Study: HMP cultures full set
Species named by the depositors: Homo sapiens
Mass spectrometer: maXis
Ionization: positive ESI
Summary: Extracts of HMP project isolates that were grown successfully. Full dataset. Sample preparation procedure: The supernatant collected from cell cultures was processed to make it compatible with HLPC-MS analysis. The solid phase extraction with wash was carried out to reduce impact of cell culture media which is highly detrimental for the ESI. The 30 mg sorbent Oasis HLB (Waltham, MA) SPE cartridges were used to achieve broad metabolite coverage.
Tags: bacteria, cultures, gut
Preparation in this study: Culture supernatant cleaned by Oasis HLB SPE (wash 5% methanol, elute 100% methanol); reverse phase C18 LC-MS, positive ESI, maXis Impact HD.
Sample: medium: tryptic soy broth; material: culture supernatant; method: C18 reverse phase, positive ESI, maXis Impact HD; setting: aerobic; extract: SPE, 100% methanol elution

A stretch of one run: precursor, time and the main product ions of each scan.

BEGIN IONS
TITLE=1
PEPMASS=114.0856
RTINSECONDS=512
74.932 87
79.049 73
114.086 999
END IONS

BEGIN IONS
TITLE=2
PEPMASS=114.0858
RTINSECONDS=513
98.999 86
114.088 999
END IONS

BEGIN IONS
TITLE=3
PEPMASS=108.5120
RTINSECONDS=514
79.047 81
84.076 57
85.995 130
86.998 142
88.003 162
96.002 118
97.004 804
98.001 126
106.009 999
107.006 183
END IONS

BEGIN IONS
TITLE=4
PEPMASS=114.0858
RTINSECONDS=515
90.001 57
90.942 57
100.937 53
108.007 147
112.009 80
114.086 999
END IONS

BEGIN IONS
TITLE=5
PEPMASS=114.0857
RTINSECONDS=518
76.008 50
79.051 77
86.069 52
90.938 59
95.041 41
96.077 50
97.021 59
101.999 41
108.006 127
114.086 999
END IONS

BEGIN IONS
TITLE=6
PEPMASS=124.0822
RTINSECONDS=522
83.050 121
106.070 124
124.083 999
END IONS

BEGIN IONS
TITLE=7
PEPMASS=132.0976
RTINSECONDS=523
86.089 999
87.096 143
87.927 67
97.003 435
106.011 170
110.009 54
114.119 51
117.953 103
132.095 335
END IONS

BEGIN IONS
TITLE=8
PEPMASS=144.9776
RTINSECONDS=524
98.054 51
118.058 27
118.958 21
121.960 999
122.965 43
123.958 128
131.955 74
144.977 271
END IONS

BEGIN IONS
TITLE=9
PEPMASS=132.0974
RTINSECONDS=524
86.034 95
86.055 129
86.089 999
87.998 116
88.997 124
90.971 95
97.001 390
98.002 195
106.010 485
107.008 124
107.118 75
111.016 108
114.946 70
115.959 158
116.965 216
132.097 684
END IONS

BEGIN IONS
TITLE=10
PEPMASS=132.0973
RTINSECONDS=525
86.090 999
87.992 111
88.032 83
97.002 130
97.906 63
98.002 253
98.091 51
100.007 134
103.051 115
106.009 138
115.959 146
121.960 51
132.097 245
END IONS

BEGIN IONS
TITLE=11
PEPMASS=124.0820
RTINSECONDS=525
106.066 29
115.954 38
124.082 999
END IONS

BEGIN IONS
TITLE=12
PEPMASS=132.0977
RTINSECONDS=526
86.089 999
87.092 78
87.996 211
97.000 83
98.001 191
100.005 65
106.011 191
106.994 75
109.014 143
110.009 58
111.015 73
115.945 45
116.068 73
116.962 58
118.963 48
121.950 30
132.099 154
END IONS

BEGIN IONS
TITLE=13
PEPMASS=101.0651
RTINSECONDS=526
98.003 86
101.064 999
END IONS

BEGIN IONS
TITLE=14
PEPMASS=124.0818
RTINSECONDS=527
83.051 99
106.067 34
124.082 999
END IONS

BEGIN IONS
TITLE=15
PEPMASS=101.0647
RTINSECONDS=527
94.935 85
97.998 60
101.064 999
END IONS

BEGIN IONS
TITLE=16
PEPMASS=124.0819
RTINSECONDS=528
79.048 51
124.081 999
END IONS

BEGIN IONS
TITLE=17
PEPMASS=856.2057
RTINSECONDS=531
225.041 117
226.046 68
268.983 58
287.003 73
299.064 93
301.059 55
355.072 107
356.073 154
357.070 167
361.022 86
371.103 113
372.102 149
373.100 172
374.097 69
375.091 66
445.120 54
447.106 61
856.209 999
END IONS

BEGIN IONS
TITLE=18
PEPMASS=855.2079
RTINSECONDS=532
223.063 85
224.064 81
225.042 163
285.010 86
299.063 161
300.067 97
355.064 170
356.072 111
357.066 110
359.030 83
371.101 270
372.104 235
373.097 154
374.099 87
445.121 128
446.124 86
447.119 91
855.204 999
END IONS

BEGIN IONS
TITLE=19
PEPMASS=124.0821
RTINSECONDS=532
83.054 72
84.033 29
124.082 999
END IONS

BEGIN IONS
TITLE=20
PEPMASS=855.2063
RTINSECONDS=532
223.062 84
225.039 93
297.085 93
298.089 79
299.062 224
300.060 75
301.059 81
355.068 117
356.068 85
357.069 112
361.025 85
371.100 315
372.102 164
373.095 278
429.096 76
431.085 78
446.110 109
855.204 999
END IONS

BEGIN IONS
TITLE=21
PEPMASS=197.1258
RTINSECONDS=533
86.091 69
93.059 99
95.039 79
98.053 280
100.068 175
112.083 76
120.076 96
121.078 76
124.101 96
124.998 112
141.141 129
157.175 66
163.143 109
168.071 96
170.130 109
197.126 999
END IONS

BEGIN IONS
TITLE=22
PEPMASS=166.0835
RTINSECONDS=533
79.044 33
80.936 34
83.054 41
93.065 36
96.073 34
103.013 26
103.048 123
120.076 999
120.959 27
121.081 65
124.085 53
131.044 25
139.118 97
149.086 31
166.083 229
END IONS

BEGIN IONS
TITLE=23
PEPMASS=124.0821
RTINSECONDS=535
107.055 35
124.082 999
END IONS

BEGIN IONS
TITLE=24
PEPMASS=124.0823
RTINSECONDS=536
83.041 54
106.065 54
107.940 30
115.957 58
124.083 999
END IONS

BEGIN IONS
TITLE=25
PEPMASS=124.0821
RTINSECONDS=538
83.054 31
106.074 40
124.082 999
END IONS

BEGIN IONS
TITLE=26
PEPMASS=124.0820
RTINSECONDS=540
120.976 41
124.082 999
END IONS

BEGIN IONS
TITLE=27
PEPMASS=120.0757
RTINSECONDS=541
77.935 64
93.059 115
95.938 74
97.023 101
100.010 84
105.066 230
115.959 95
120.076 999
END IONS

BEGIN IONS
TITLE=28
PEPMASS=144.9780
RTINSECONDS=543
84.078 42
98.942 28
100.045 34
121.960 999
123.960 112
123.997 51
131.956 92
144.978 103
END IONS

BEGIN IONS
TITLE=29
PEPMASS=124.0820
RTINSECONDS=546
106.065 41
124.082 999
END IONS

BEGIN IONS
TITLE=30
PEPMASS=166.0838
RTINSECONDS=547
84.047 20
91.046 28
120.076 999
121.079 109
125.073 23
149.056 51
166.084 313
END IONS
